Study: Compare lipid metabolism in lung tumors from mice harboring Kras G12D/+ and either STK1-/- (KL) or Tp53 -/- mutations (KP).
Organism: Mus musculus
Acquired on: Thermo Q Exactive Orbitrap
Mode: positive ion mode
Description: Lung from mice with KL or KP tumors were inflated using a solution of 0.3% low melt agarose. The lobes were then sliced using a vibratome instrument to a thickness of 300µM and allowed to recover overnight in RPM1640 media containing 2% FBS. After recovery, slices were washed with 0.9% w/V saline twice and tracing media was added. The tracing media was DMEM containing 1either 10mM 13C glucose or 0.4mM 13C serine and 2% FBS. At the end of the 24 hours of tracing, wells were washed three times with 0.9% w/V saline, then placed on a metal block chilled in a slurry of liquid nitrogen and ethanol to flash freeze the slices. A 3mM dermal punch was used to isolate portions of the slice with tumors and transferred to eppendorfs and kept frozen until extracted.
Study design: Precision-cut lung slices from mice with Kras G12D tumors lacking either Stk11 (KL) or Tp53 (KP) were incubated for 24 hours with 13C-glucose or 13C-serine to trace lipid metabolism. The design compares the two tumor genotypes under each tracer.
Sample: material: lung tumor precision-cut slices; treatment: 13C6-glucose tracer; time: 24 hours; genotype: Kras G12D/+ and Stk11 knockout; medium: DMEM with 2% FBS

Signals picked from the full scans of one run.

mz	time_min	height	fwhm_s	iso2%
717.620	11.52	8.1e6	4	46
711.600	11.52	7.2e6	4	-
1393.110	11.52	5.0e6	3	34
681.523	11.52	3.4e6	4	-
725.647	11.52	1.9e6	4	91
1610.112	11.52	1.7e6	3	-
864.639	11.52	1.7e6	4	-
1634.114	11.52	1.1e6	4	-
712.526	11.53	7.6e6	4	-
1441.074	11.53	4.4e6	3	33
1557.137	11.53	2.8e6	3	-
646.481	11.53	1.8e6	4	-
1420.188	11.53	1.6e6	2	-
729.660	11.53	1.3e6	3	-
792.553	11.54	1.0e7	4	20
857.579	11.54	9.9e6	3	-
717.514	11.54	4.4e6	4	-
1533.136	11.54	2.3e6	2	44
1496.120	11.54	1.8e6	6	-
762.542	11.54	1.7e6	6	-
1436.070	11.55	7.6e6	7	-
1419.139	11.55	7.0e6	3	105
1417.133	11.55	4.5e6	3	-
1424.067	11.55	4.4e6	5	-
1396.074	11.55	3.6e6	3	43
1436.195	11.55	3.1e6	2	-
1416.128	11.55	3.0e6	2	-
582.544	11.55	1.6e6	7	-
797.609	11.55	1.5e6	4	-
661.527	11.56	4.3e6	5	-
1501.138	11.56	1.9e6	8	-
795.603	11.56	1.4e6	4	-
579.534	11.56	1.3e6	7	-
688.581	11.56	1.3e6	6	-
1420.037	11.56	1.2e6	4	-
700.573	11.56	3.0e6	7	-
1497.122	11.56	1.8e6	9	-
833.578	11.58	6.8e6	9	-
1503.144	11.58	1.7e6	8	-
682.561	11.58	1.1e6	5	-
662.531	11.59	2.1e6	7	-
1494.114	11.59	1.8e6	9	-
648.495	11.60	1.0e6	4	-
1474.082	11.62	2.7e6	4	-
793.596	11.62	1.3e6	9	-
1457.221	11.62	1.3e6	4	-
771.563	11.63	3.3e6	4	-
748.566	11.63	2.2e6	4	-
812.522	11.63	2.0e6	6	-
1477.094	11.63	1.6e6	3	-
728.519	11.63	1.1e7	8	-
1453.094	11.63	2.8e6	5	-
1444.035	11.63	2.7e6	4	44
1470.088	11.63	2.6e6	3	-
1500.134	11.63	1.8e6	8	-
1504.148	11.63	1.6e6	6	49
1434.051	11.63	1.2e6	7	-
865.579	11.63	1.2e6	7	-
900.800	11.63	1.1e6	4	-
1512.099	11.64	7.3e6	5	-
1450.083	11.64	4.4e6	5	-
670.480	11.64	4.1e6	5	-
655.566	11.64	3.7e6	3	-
766.595	11.64	2.8e6	4	-
813.546	11.64	2.7e6	6	-
769.601	11.64	2.0e6	3	-
897.772	11.64	2.0e6	5	-
1525.144	11.64	1.1e6	3	-
720.495	11.65	1.2e7	4	-
664.491	11.65	8.3e6	4	-
788.522	11.65	7.2e6	4	-
741.516	11.65	5.1e6	3	-
777.564	11.65	4.3e6	3	-
814.560	11.65	4.1e6	5	-
738.541	11.65	3.9e6	4	-
667.501	11.65	2.8e6	3	-
880.584	11.65	2.6e6	3	-
1483.094	11.65	2.5e6	3	-
791.532	11.65	2.5e6	4	-
894.754	11.65	2.3e6	5	-
1426.028	11.65	2.1e6	3	-
924.801	11.65	1.8e6	3	-
928.832	11.65	1.8e6	3	-
771.604	11.65	1.7e6	2	-
773.611	11.65	1.6e6	6	-
932.622	11.65	1.5e6	4	-
1370.021	11.65	1.4e6	2	-
762.506	11.65	1.3e6	4	-
820.738	11.66	9.8e6	4	-
794.589	11.66	8.9e6	3	-
747.563	11.66	6.4e6	4	-
608.560	11.66	6.3e6	4	35
714.542	11.66	4.8e6	8	-
678.543	11.66	4.7e6	3	-
704.523	11.66	3.4e6	6	-
818.569	11.66	2.6e6	4	-
800.611	11.66	2.3e6	4	-
627.535	11.66	1.4e6	4	-
1500.097	11.66	1.4e6	4	-
676.528	11.66	1.4e6	3	-
764.522	11.67	5.9e6	5	-
525.537	11.67	4.9e6	3	-
1476.093	11.67	2.3e6	4	-
1509.109	11.67	2.0e6	3	-
1402.028	11.67	1.5e6	2	-
1514.113	11.68	1.2e7	4	62
1448.117	11.68	9.5e6	4	-
716.558	11.68	6.9e6	10	-
1447.118	11.68	6.4e6	4	-
1435.119	11.68	5.2e6	3	-
543.547	11.68	2.9e6	4	-
672.495	11.68	2.3e6	5	-
1471.054	11.68	1.5e6	2	-
1452.042	11.68	1.4e6	2	-
1470.191	11.68	1.2e6	2	-
759.643	11.69	5.4e6	6	-
1428.042	11.69	3.7e6	5	-
756.634	11.69	3.1e6	8	-
518.493	11.69	2.9e6	9	-
536.503	11.69	2.6e6	3	-
1454.055	11.69	1.7e6	4	-
1397.040	11.69	1.1e6	3	-
751.616	11.70	1.2e7	9	-
753.623	11.70	3.4e6	7	-
1494.198	11.70	1.8e6	6	61
765.664	11.70	1.1e6	4	-
1471.123	11.71	1.2e7	6	88
739.576	11.71	9.5e6	9	-
1522.105	11.71	5.0e6	6	-
755.629	11.71	4.3e6	7	-
761.651	11.71	3.5e6	7	87
1487.177	11.71	3.2e6	6	87
758.641	11.71	2.9e6	6	-
1484.166	11.72	5.3e6	7	47
752.619	11.73	4.5e6	9	-
741.524	11.73	1.5e6	5	-
1493.195	11.74	2.4e6	5	-
1483.163	11.75	7.9e6	6	-
698.512	11.75	4.2e6	5	-
1430.055	11.75	2.5e6	4	-
713.617	11.75	2.1e6	4	-
717.630	11.76	3.2e6	5	-
719.638	11.76	2.3e6	5	-
721.645	11.76	1.4e6	5	-
757.635	11.76	5.1e6	7	-
754.535	11.77	1.1e7	10	-
794.569	11.77	2.6e6	5	-
715.624	11.77	2.5e6	6	-
714.620	11.77	1.7e6	7	-
703.550	11.77	1.2e6	5	-
822.600	11.78	3.0e6	3	-
1498.119	11.78	1.9e6	3	-
856.585	11.78	1.6e6	6	-
870.754	11.78	1.4e6	6	-
702.544	11.78	1.2e6	6	-
820.738	11.79	1.2e7	4	20
693.516	11.79	7.7e6	5	13
770.569	11.79	2.7e6	6	-
746.511	11.79	2.2e6	4	-
897.772	11.79	2.1e6	5	-
717.590	11.80	6.2e6	5	-
704.559	11.80	4.8e6	5	-
840.574	11.80	3.4e6	7	-
894.753	11.80	2.3e6	3	-
896.769	11.80	2.2e6	5	-
1511.152	11.80	2.0e6	3	-
928.832	11.80	1.9e6	3	-
1455.064	11.80	1.2e6	2	-
1512.100	11.81	1.0e7	4	-
549.487	11.81	2.5e6	5	-
795.572	11.81	1.7e6	5	-
823.625	11.82	1.3e7	4	31
818.608	11.82	1.1e7	5	-
815.598	11.82	8.9e6	4	-
816.601	11.82	8.8e6	4	-
1496.065	11.82	7.4e6	3	-
828.550	11.82	7.2e6	4	-
814.594	11.82	4.7e6	4	-
742.573	11.82	3.3e6	4	-
1625.175	11.82	2.4e6	2	-
924.801	11.82	1.6e6	4	-
836.542	11.82	1.3e6	6	-
1549.159	11.83	4.0e6	10	-
1629.186	11.83	2.1e6	3	-
764.558	11.83	9.9e6	4	-
814.573	11.83	1.1e6	2	-
731.590	11.84	4.4e6	5	-
730.587	11.84	4.0e6	5	-
737.610	11.84	2.9e6	6	-
1601.174	11.84	2.9e6	4	-
734.600	11.84	2.6e6	6	-
1599.167	11.84	1.5e6	4	-
799.625	11.85	8.4e6	8	-
804.551	11.85	4.2e6	8	-
1488.099	11.85	4.1e6	7	-
726.573	11.85	2.8e6	5	96
788.588	11.86	9.5e6	7	-
791.598	11.86	7.8e6	6	-
692.548	11.86	3.6e6	3	-
729.584	11.86	3.3e6	5	-
